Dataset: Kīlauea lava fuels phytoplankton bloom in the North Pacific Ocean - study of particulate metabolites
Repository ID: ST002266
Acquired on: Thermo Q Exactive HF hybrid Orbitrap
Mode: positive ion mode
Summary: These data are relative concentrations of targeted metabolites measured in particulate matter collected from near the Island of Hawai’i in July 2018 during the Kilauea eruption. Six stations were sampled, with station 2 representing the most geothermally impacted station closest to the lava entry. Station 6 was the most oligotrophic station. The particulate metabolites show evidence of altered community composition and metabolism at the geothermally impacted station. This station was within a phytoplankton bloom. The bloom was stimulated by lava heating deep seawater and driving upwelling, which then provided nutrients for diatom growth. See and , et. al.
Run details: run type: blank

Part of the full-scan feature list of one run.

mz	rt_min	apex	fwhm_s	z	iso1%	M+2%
450.2700	8.44	4.3e4	2	-	-	-
111.0206	8.45	5.7e5	3	-	-	-
102.0917	8.45	8.0e4	3	-	-	-
188.5634	8.46	2.0e5	10	-	-	-
288.9389	8.46	7.3e4	391	-	-	-
193.1588	8.46	6.0e4	7	-	-	-
222.5805	8.46	5.6e4	3	-	-	-
156.9906	8.46	2.1e5	2	-	-	-
211.1693	8.46	5.6e4	8	-	-	-
229.1798	8.46	3.2e4	9	-	-	-
250.1778	8.47	7.3e4	7	-	-	-
141.9834	8.47	5.9e4	6	-	-	-
175.1482	8.47	3.9e4	7	-	-	-
336.8688	8.47	3.3e4	73	-	-	-
273.2536	8.49	5.9e4	7	-	-	-
198.0171	8.49	4.2e4	7	-	-	-
290.9636	8.50	5.1e4	107	-	-	-
99.0141	8.50	3.3e4	3	-	-	-
95.0496	8.51	2.0e5	7	-	-	-
102.0271	8.51	7.1e4	6	-	-	-
449.1491	8.51	5.0e4	3	-	-	-
466.1756	8.51	3.5e4	3	-	-	-
150.1277	8.51	3.8e4	11	-	-	-
122.5565	8.51	3.5e4	7	-	-	-
141.9835	8.52	5.0e4	3	-	-	-
99.0137	8.52	3.7e4	3	-	-	-
111.0206	8.53	5.9e5	6	-	-	-
122.5384	8.53	4.1e4	10	-	-	-
172.1695	8.55	9.5e4	3	-	-	-
90.0089	8.56	4.1e4	13	-	-	-
122.5578	8.56	3.2e4	9	-	-	-
101.7686	8.56	3.1e4	3	-	-	-
276.0148	8.57	8.5e4	6	-	-	-
111.0236	8.57	5.1e4	6	-	-	-
144.9707	8.57	3.5e4	4	-	-	-
269.2111	8.58	1.1e5	7	-	-	-
156.9906	8.58	2.3e5	11	-	-	-
141.9834	8.58	5.0e4	2	-	-	-
258.2064	8.59	8.5e4	3	-	-	-
240.1958	8.59	8.4e4	3	-	-	-
99.0141	8.59	3.8e4	3	-	-	-
131.0351	8.60	4.1e4	17	-	-	-
328.1643	8.60	4.0e4	3	-	-	-
141.9834	8.61	4.5e4	3	-	-	-
99.0141	8.61	3.6e4	2	-	-	-
122.5575	8.61	3.1e4	3	-	-	-
356.2432	8.62	3.4e4	5	-	-	-
372.1904	8.62	3.3e4	2	-	-	-
311.1853	8.62	2.9e5	6	1	19	-
102.0917	8.62	8.1e4	14	-	-	-
95.0496	8.63	1.9e5	4	-	-	-
317.1960	8.63	7.5e4	3	-	-	-
245.1749	8.63	6.3e4	3	-	-	-
334.2225	8.63	4.4e4	2	-	-	-
127.0448	8.63	3.1e4	20	-	-	-
365.1750	8.64	5.5e4	3	-	-	-
284.0410	8.64	4.1e4	9	-	-	-
198.0172	8.64	4.1e4	17	-	-	-
99.0140	8.64	3.8e4	4	-	-	-
122.5579	8.64	3.5e4	3	-	-	-
168.9987	8.64	3.2e4	108	-	-	-
200.9913	8.64	5.8e4	71	-	-	-
271.0028	8.64	5.1e4	8	-	-	-
153.1274	8.64	3.6e4	46	-	-	-
303.8837	8.64	3.5e4	4	-	-	-
235.1329	8.64	3.4e4	10	-	-	-
102.5328	8.65	3.7e5	229	-	-	-
141.9835	8.66	5.2e4	2	-	-	-
94.5460	8.66	1.1e5	8	-	-	-
272.9976	8.66	3.2e4	7	-	-	-
222.5793	8.69	6.2e4	8	-	-	-
102.0256	8.69	6.1e4	5	-	-	-
257.1748	8.69	3.4e4	3	-	-	-
102.0427	8.69	6.1e4	12	-	-	-
122.5576	8.69	3.9e4	4	-	-	-
111.0236	8.70	3.8e4	5	-	-	-
139.0304	8.70	3.4e4	4	-	-	-
144.9681	8.70	3.3e4	45	-	-	-
110.0283	8.70	3.3e4	12	-	-	-
111.5222	8.70	5.9e4	9	-	-	-
125.0381	8.72	8.0e4	60	-	-	-
99.0141	8.72	4.6e4	6	-	-	-
343.2957	8.72	2.7e5	3	1	26	-
95.0496	8.72	2.0e5	3	-	-	-
277.1800	8.72	6.8e4	3	-	-	-
240.2323	8.72	5.5e4	3	-	-	-
141.9835	8.72	5.2e4	4	-	-	-
219.6069	8.73	3.9e4	2	-	-	-
111.0234	8.74	3.9e4	4	-	-	-
122.5580	8.75	3.2e4	5	-	-	-
133.5301	8.75	3.2e4	4	-	-	-
156.9907	8.75	2.2e5	4	-	-	-
102.0412	8.76	8.2e4	16	-	-	-
141.9834	8.76	5.1e4	3	-	-	-
122.5564	8.76	4.2e4	5	-	-	-
144.9953	8.76	4.0e4	9	-	-	-
387.1803	8.76	2.4e5	3	1	25	-
432.2384	8.76	1.2e5	3	1	27	-
102.0274	8.76	8.6e4	13	-	-	-
111.5220	8.76	5.5e4	5	-	-	-
122.5383	8.76	4.3e4	12	-	-	-
144.9707	8.76	4.0e4	4	-	-	-
404.2069	8.77	2.2e5	3	1	23	-
95.0496	8.77	1.7e5	3	-	-	-
141.9835	8.78	5.2e4	5	-	-	-
143.0109	8.79	2.8e5	437	-	-	-
94.5460	8.79	1.1e5	7	-	-	-
111.0232	8.79	4.1e4	5	-	-	-
102.0917	8.79	8.1e4	4	-	-	-
169.0088	8.80	7.1e4	32	-	-	-
95.0496	8.81	1.7e5	2	-	-	-
272.9975	8.81	3.3e4	7	-	-	-
188.5634	8.81	1.8e5	9	-	-	-
156.9907	8.82	2.3e5	8	-	-	-
213.1848	8.82	4.8e4	3	-	-	-
158.9811	8.82	2.2e5	603	-	-	-
124.0454	8.83	3.6e4	22	-	-	-
95.0496	8.84	1.6e5	1	-	-	-
195.1017	8.84	1.1e5	21	1	19	-
167.0703	8.86	4.5e4	17	-	-	-
157.0860	8.86	3.4e4	18	-	-	-
174.9990	8.86	3.2e4	3	-	-	-
188.5634	8.87	1.9e5	3	-	-	-
103.0376	8.87	1.1e5	195	-	-	-
95.0496	8.87	2.1e5	7	-	-	-
94.5465	8.87	1.1e5	6	-	-	-
111.0234	8.88	3.6e4	9	-	-	-
141.9835	8.88	5.3e4	3	-	-	-
102.0917	8.90	8.8e4	10	-	-	-
99.0136	8.90	3.7e4	4	-	-	-
101.7686	8.90	3.5e4	10	-	-	-
222.5806	8.90	5.3e4	8	-	-	-
230.2479	8.91	7.3e4	4	-	-	-
102.3009	8.91	3.6e4	10	-	-	-
114.0174	8.91	3.4e4	18	-	-	-
111.5222	8.92	5.9e4	19	-	-	-
99.0141	8.92	4.4e4	5	-	-	-
188.5634	8.92	2.3e5	3	-	-	-
214.9863	8.92	6.5e4	69	-	-	-
212.0323	8.93	8.4e4	383	-	-	-
251.1279	8.93	3.8e4	9	-	-	-
233.9667	8.93	3.3e4	120	-	-	-
141.9835	8.94	4.9e4	7	-	-	-
156.9906	8.95	2.0e5	1	-	-	-
304.6904	8.95	4.9e4	4	-	-	-
90.0089	8.96	3.5e4	20	-	-	-
102.0271	8.96	6.5e4	7	-	-	-
244.2273	8.96	5.5e4	5	-	-	-
102.0411	8.97	8.2e4	4	-	-	-
144.9952	8.97	4.0e4	10	-	-	-
111.0236	8.97	3.9e4	6	-	-	-
122.5570	8.97	3.8e4	10	-	-	-
139.0295	8.97	3.4e4	5	-	-	-
122.5383	8.97	3.4e4	2	-	-	-
164.1009	8.98	3.3e4	3	-	-	-
192.0958	8.98	4.6e5	3	1	13	-
124.5438	8.98	3.8e5	138	-	-	-
359.2430	8.98	1.4e5	3	1	26	-
315.1880	8.98	1.0e5	3	-	-	-
355.1753	8.98	4.0e4	5	-	-	-
135.0966	8.99	5.3e5	3	1	13	-
193.1022	8.99	1.7e5	3	1	14	-
313.1788	8.99	1.3e5	3	-	-	-
94.5461	8.99	1.1e5	13	-	-	-
134.0904	8.99	1.0e5	3	-	-	-
307.0966	8.99	6.6e4	4	-	-	-
197.1537	8.99	3.2e4	24	-	-	-
210.0354	8.99	3.1e4	35	-	-	-
136.1002	8.99	4.3e4	4	-	-	-
284.8538	9.01	3.2e4	48	-	-	-
117.0281	9.01	6.5e4	10	-	-	-
99.0141	9.02	4.6e4	7	-	-	-
221.0768	9.03	8.7e4	12	-	-	-
141.9836	9.03	4.8e4	3	-	-	-
156.9907	9.04	2.3e5	6	-	-	-
112.0374	9.05	4.6e4	7	-	-	-
165.0703	9.05	4.3e4	52	-	-	-
185.0234	9.06	2.6e5	416	-	-	-
113.0359	9.06	1.2e5	9	-	-	-
131.0351	9.06	4.7e4	6	-	-	-
272.2585	9.06	4.0e4	7	-	-	-
111.5411	9.06	4.3e5	11	-	-	-
157.0285	9.06	2.6e5	296	-	-	-
224.0117	9.06	2.1e5	451	-	-	-
318.2811	9.06	1.1e5	4	1	18	-
192.0618	9.06	1.1e5	576	-	-	-
111.5380	9.06	9.0e4	7	-	-	-
273.1046	9.06	8.6e4	2	-	-	-
275.4507	9.06	8.1e4	2	-	-	-
317.2845	9.06	4.4e4	4	-	-	-
194.0215	9.07	8.8e4	306	-	-	-
256.2633	9.07	7.0e4	4	-	-	-
143.5621	9.07	4.0e4	5	-	-	-
113.5176	9.07	3.3e4	26	-	-	-
222.5793	9.08	8.5e4	4	-	-	-
102.0411	9.08	8.2e4	5	-	-	-
122.5575	9.08	4.2e4	12	-	-	-
139.0291	9.08	3.7e4	5	-	-	-
112.5196	9.08	3.7e4	10	-	-	-
274.0348	9.08	4.6e4	4	-	-	-
209.0366	9.08	4.4e4	30	-	-	-
296.2560	9.09	4.5e4	3	-	-	-
160.0304	9.09	4.0e4	15	-	-	-
131.0350	9.09	3.6e4	3	-	-	-
249.1850	9.09	3.4e4	7	-	-	-
111.0206	9.09	6.3e5	39	-	-	-
102.0917	9.09	8.6e4	3	-	-	-
99.0140	9.09	4.0e4	2	-	-	-
113.0359	9.10	1.5e5	6	-	-	-
186.2216	9.10	1.3e5	5	-	-	-
150.9959	9.10	4.2e4	89	-	-	-
92.5228	9.10	3.8e4	12	-	-	-
329.0051	9.11	4.3e4	3	-	-	-
114.0174	9.11	3.4e4	3	-	-	-
90.5075	9.11	3.3e4	71	-	-	-
327.0081	9.11	5.6e4	3	-	-	-
220.0789	9.12	3.5e4	18	-	-	-
150.1278	9.12	3.4e4	13	-	-	-
382.0567	9.12	3.2e4	3	-	-	-
141.9835	9.13	5.5e4	6	-	-	-
272.2221	9.13	1.4e5	3	-	-	-
254.2115	9.13	1.3e5	3	-	-	-
156.9906	9.14	2.0e5	2	-	-	-
393.2859	9.14	3.8e4	2	-	-	-
101.7686	9.15	3.5e4	2	-	-	-
102.3009	9.15	3.4e4	2	-	-	-
102.5328	9.16	4.0e5	273	-	-	-
141.0139	9.16	9.4e4	314	-	-	-
141.9835	9.16	5.3e4	4	-	-	-
227.2006	9.17	5.4e4	8	-	-	-
303.8838	9.17	4.4e4	8	-	-	-
156.9907	9.18	2.0e5	3	-	-	-
129.5358	9.18	3.3e4	3	-	-	-
95.0496	9.19	1.8e5	7	-	-	-
94.5463	9.19	1.2e5	8	-	-	-
102.0275	9.19	8.0e4	3	-	-	-
99.0141	9.19	3.6e4	3	-	-	-
122.5384	9.20	4.2e4	5	-	-	-
144.9708	9.20	3.5e4	4	-	-	-
102.0410	9.21	8.7e4	14	-	-	-
144.9955	9.21	4.3e4	12	-	-	-
122.5571	9.21	4.2e4	8	-	-	-
111.0232	9.21	3.8e4	4	-	-	-
139.0303	9.21	3.2e4	7	-	-	-
198.0172	9.21	4.5e4	9	-	-	-
318.3004	9.22	4.0e5	3	1	18	-
289.1758	9.22	3.8e4	4	-	-	-
341.1960	9.22	6.8e4	3	-	-	-
414.2851	9.22	5.0e4	3	-	-	-
90.0088	9.22	3.9e4	3	-	-	-
267.1228	9.23	3.7e4	2	-	-	-
285.1332	9.23	3.6e4	2	-	-	-
295.1905	9.23	4.8e4	4	-	-	-
259.1654	9.23	4.4e4	2	-	-	-
111.0206	9.24	5.8e5	5	-	-	-
288.2534	9.24	8.7e4	3	-	-	-
109.5219	9.25	2.7e5	2	-	-	-
149.0234	9.25	2.4e5	26	-	-	-
141.9835	9.25	5.8e4	3	-	-	-
94.5461	9.26	1.1e5	3	-	-	-
142.0039	9.26	3.2e4	14	-	-	-
153.9934	9.27	1.4e5	506	-	-	-
169.0088	9.27	7.1e4	20	-	-	-
104.0307	9.27	6.5e5	508	-	-	-
111.0233	9.28	3.9e4	3	-	-	-
116.0531	9.28	5.9e4	3	-	-	-
122.5569	9.28	3.6e4	12	-	-	-
90.0088	9.28	3.5e4	10	-	-	-
343.0030	9.29	5.0e4	2	-	-	-
281.0812	9.29	8.6e4	3	-	-	-
111.5222	9.29	6.1e4	16	-	-	-
141.9834	9.29	6.0e4	3	-	-	-
156.9907	9.30	2.3e5	5	-	-	-
244.2636	9.30	8.3e4	4	-	-	-
432.2384	9.31	3.7e4	3	-	-	-
415.2117	9.31	8.6e4	3	-	-	-
102.0917	9.31	7.8e4	15	-	-	-
144.9681	9.31	4.0e4	45	-	-	-
111.0206	9.32	5.8e5	2	-	-	-
188.5634	9.32	1.7e5	1	-	-	-
94.5463	9.32	1.2e5	6	-	-	-
222.5795	9.33	6.4e4	13	-	-	-
119.0855	9.33	3.3e4	3	-	-	-
146.5187	9.33	4.0e4	17	-	-	-
140.0213	9.35	4.9e5	467	-	-	-
94.5465	9.35	9.9e4	7	-	-	-
168.9987	9.35	3.3e4	58	-	-	-
220.0789	9.35	3.2e4	22	-	-	-
111.0206	9.36	6.1e5	15	-	-	-
156.9907	9.36	2.1e5	2	-	-	-
222.5794	9.36	6.1e4	6	-	-	-
99.0141	9.36	3.9e4	6	-	-	-
141.9835	9.36	4.8e4	4	-	-	-
200.2374	9.36	4.5e4	4	-	-	-
254.2480	9.37	8.9e4	3	-	-	-
112.5199	9.37	3.1e4	5	-	-	-
131.0351	9.37	4.7e4	12	-	-	-
95.0496	9.38	1.4e5	3	-	-	-
227.2007	9.38	3.6e4	5	-	-	-
141.9836	9.39	6.1e4	5	-	-	-
111.0237	9.39	3.5e4	5	-	-	-
288.2898	9.39	3.6e5	5	1	19	-
102.0916	9.40	6.9e4	1	-	-	-
244.2636	9.41	5.7e4	4	-	-	-
101.0795	9.41	3.2e4	5	-	-	-
225.0295	9.41	2.4e5	500	-	-	-
102.0916	9.42	6.2e4	1	-	-	-
190.0582	9.42	3.7e4	30	-	-	-
103.0323	9.43	1.8e5	200	-	-	-
297.2425	9.43	4.2e4	4	-	-	-
347.2154	9.43	3.2e4	3	-	-	-
198.0173	9.43	3.8e4	2	-	-	-
90.0088	9.43	3.5e4	9	-	-	-
113.0170	9.44	4.7e4	5	-	-	-
95.0496	9.45	1.5e5	4	-	-	-
102.0413	9.45	7.2e4	4	-	-	-
122.5375	9.45	4.7e4	7	-	-	-
122.5570	9.45	3.9e4	4	-	-	-
156.9906	9.45	2.0e5	2	-	-	-
188.5634	9.45	1.7e5	2	-	-	-
288.2534	9.45	1.1e5	4	-	-	-
327.0081	9.45	4.4e4	3	-	-	-
135.0441	9.45	3.3e4	87	-	-	-
169.0088	9.46	7.1e4	31	-	-	-
368.0347	9.46	3.4e4	2	-	-	-
94.5459	9.47	1.0e5	3	-	-	-
131.0351	9.47	4.9e4	3	-	-	-
156.9907	9.48	2.0e5	2	-	-	-
102.0917	9.48	7.2e4	5	-	-	-
188.5634	9.48	1.7e5	2	-	-	-
102.0273	9.48	9.3e4	13	-	-	-
244.2636	9.50	1.8e5	3	1	19	-
141.9834	9.51	5.1e4	5	-	-	-
116.0529	9.51	3.4e4	28	-	-	-
102.0917	9.53	8.2e4	5	-	-	-
239.1279	9.53	4.5e4	3	-	-	-
98.0969	9.53	3.2e4	26	-	-	-
141.9835	9.53	5.6e4	5	-	-	-
131.0351	9.54	4.1e4	3	-	-	-
218.1571	9.55	3.4e4	12	-	-	-
222.5794	9.56	5.9e4	7	-	-	-
90.0088	9.56	4.2e4	3	-	-	-
211.1693	9.57	4.3e4	7	-	-	-
156.9907	9.58	1.8e5	2	-	-	-
119.0856	9.58	7.4e4	1	-	-	-
102.0420	9.58	6.7e4	6	-	-	-
90.0087	9.58	3.7e4	2	-	-	-
141.0221	9.58	3.4e4	37	-	-	-
111.0234	9.59	3.6e4	6	-	-	-
135.0805	9.59	6.4e4	4	-	-	-
223.0636	9.59	3.1e4	2	-	-	-
95.0496	9.60	1.6e5	3	-	-	-
119.0858	9.60	1.2e5	3	-	-	-
281.1384	9.60	7.1e4	3	-	-	-
460.2696	9.60	5.7e5	3	1	31	4
345.2272	9.60	3.7e4	3	-	-	-
476.2647	9.60	3.2e4	3	-	-	-
209.5730	9.60	3.1e4	15	-	-	-
437.1937	9.61	7.9e4	3	-	-	-
102.0916	9.61	7.8e4	2	-	-	-
124.9565	9.61	3.1e4	48	-	-	-
188.5634	9.62	2.3e5	8	-	-	-
156.9906	9.62	1.9e5	2	-	-	-
268.8814	9.62	6.9e4	278	-	-	-
222.5803	9.62	6.1e4	5	-	-	-
297.2426	9.62	5.7e4	4	-	-	-
99.0140	9.62	3.8e4	2	-	-	-
122.5574	9.62	3.7e4	8	-	-	-
107.0859	9.62	3.6e4	7	-	-	-
131.0350	9.62	3.6e4	5	-	-	-
124.0454	9.62	3.4e4	10	-	-	-
209.0767	9.62	9.9e4	5	-	-	-
102.0420	9.62	7.2e4	5	-	-	-
141.9834	9.62	4.5e4	2	-	-	-
228.1052	9.63	3.4e4	32	-	-	-
258.2793	9.63	1.6e5	4	1	25	-
251.1642	9.64	4.5e4	3	-	-	-
149.0234	9.65	2.7e5	29	-	-	-
156.9906	9.65	2.0e5	2	-	-	-
154.0050	9.65	6.7e4	243	-	-	-
188.5634	9.66	2.3e5	3	-	-	-
108.0578	9.66	4.0e4	26	-	-	-
95.0496	9.66	1.6e5	5	-	-	-
94.5459	9.66	1.1e5	9	-	-	-
111.0206	9.67	5.7e5	13	-	-	-
141.9834	9.67	4.5e4	5	-	-	-
336.8688	9.67	3.6e4	16	-	-	-
99.0141	9.68	3.2e4	4	-	-	-
244.2635	9.68	1.3e5	3	-	-	-
101.9800	9.68	3.4e4	241	-	-	-
292.9594	9.69	5.1e4	183	-	-	-
312.9430	9.69	3.6e4	25	-	-	-
233.1900	9.70	5.8e4	5	-	-	-
102.0916	9.71	7.5e4	2	-	-	-
141.9834	9.72	5.2e4	4	-	-	-
99.0140	9.72	4.0e4	3	-	-	-
102.0273	9.72	8.6e4	9	-	-	-
102.0417	9.72	7.6e4	8	-	-	-
122.5571	9.72	4.5e4	9	-	-	-
122.5384	9.72	4.0e4	4	-	-	-
